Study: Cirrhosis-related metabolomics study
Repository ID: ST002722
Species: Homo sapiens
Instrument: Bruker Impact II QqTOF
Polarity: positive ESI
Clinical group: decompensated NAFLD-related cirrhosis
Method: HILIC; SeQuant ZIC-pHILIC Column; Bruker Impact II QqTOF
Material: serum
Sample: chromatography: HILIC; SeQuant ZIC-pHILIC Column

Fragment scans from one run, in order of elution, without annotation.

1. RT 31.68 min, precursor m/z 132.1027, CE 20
86.0960:100

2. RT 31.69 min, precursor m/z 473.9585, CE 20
464.9561:83 473.9597:100

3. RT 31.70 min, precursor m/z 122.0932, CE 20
122.0967:100

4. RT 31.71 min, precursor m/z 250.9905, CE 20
196.9643:59 223.9761:100 241.9871:58 250.9865:42

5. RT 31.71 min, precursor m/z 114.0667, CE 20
70.0651:62 114.0670:100

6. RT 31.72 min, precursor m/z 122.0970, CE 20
122.0961:100

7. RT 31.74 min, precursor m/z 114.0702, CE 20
70.0651:100 114.0673:75

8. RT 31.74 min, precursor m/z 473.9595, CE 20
464.9568:100 473.9588:92

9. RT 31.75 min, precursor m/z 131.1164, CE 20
86.0958:100

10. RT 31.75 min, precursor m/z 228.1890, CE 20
67.0543:44 83.0854:32 95.0851:100 109.1010:79 175.1468:28

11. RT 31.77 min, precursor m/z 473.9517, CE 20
464.9560:100 473.9572:96

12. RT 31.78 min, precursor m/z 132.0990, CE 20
86.0962:100

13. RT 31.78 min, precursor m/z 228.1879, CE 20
67.0540:60 81.0699:37 83.0858:34 95.0851:100 109.1009:54

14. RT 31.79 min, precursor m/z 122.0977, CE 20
122.0966:100

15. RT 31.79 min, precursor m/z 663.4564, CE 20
663.4539:100

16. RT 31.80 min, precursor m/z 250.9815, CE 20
196.9657:43 223.9761:100 241.9855:93

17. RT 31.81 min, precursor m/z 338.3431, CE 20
90.0542:69 338.3439:100

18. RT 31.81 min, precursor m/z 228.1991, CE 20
67.0541:34 81.0695:37 83.0856:29 95.0850:100 109.1018:39

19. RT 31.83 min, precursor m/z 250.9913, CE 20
196.9647:80 223.9756:100 241.9853:60

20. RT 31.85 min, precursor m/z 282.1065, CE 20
282.0984:100

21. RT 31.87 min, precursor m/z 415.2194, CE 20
119.0855:100

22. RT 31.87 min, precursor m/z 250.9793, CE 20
196.9640:59 223.9747:100 241.9857:64

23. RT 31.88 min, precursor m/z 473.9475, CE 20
464.9572:100

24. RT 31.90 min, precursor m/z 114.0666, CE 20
70.0648:92 114.0666:100

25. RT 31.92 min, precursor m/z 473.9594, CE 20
464.9567:67 473.9571:100

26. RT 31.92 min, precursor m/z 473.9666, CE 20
464.9580:100

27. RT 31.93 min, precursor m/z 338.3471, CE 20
90.0548:100 338.3451:94

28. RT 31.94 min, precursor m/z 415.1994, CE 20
119.0852:100

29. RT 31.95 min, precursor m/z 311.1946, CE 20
91.0541:100 149.0227:36

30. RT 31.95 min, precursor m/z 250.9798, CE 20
196.9652:78 223.9762:100 241.9857:83

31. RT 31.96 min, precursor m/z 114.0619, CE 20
70.0652:64 114.0656:100

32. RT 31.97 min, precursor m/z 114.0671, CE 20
70.0653:66 114.0663:100

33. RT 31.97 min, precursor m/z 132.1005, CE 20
86.0965:100

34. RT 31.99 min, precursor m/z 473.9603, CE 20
464.9606:73 473.9564:100

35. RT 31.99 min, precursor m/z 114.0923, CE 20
70.0648:100

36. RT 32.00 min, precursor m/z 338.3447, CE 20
90.0547:82 338.3425:100

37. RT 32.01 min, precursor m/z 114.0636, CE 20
70.0660:42 114.0664:100

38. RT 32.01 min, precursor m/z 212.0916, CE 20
212.0934:100

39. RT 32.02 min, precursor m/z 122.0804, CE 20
122.0967:100

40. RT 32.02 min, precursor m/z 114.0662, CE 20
70.0654:84 114.0662:100

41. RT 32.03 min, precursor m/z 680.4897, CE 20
607.3831:20 608.3978:13 663.4540:100 664.4576:44 665.4638:15

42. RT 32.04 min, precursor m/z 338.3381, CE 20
90.0548:75 338.3399:100

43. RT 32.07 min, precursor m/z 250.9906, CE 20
196.9652:63 223.9751:100 241.9881:64 250.9876:44

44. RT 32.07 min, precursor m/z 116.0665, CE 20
70.0649:47 72.0807:100 114.0655:27

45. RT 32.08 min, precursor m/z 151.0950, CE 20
150.0899:100

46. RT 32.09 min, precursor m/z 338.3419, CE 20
90.0550:80 338.3403:100

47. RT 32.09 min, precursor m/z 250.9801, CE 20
196.9656:48 223.9754:100 241.9871:82

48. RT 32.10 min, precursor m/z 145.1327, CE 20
121.9650:100

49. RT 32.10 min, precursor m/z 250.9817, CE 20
196.9646:61 223.9761:100 241.9869:79

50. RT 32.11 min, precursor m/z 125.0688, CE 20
125.0702:100

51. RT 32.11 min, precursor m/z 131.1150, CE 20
86.0965:100 131.1182:22

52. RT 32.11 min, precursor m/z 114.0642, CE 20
70.0653:100 114.0659:89

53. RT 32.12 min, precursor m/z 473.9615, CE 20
473.9543:100

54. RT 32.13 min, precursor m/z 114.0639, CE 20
70.0652:83 114.0657:100

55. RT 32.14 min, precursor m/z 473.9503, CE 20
464.9575:100

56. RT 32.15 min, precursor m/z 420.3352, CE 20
171.1377:100

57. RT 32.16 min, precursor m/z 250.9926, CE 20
196.9653:61 223.9754:100 241.9880:74

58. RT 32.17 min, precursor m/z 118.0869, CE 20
70.0650:22 72.0808:100

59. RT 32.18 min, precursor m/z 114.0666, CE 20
70.0654:78 114.0658:100

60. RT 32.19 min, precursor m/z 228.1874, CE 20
67.0537:40 81.0692:32 83.0853:27 95.0856:100 109.1008:50
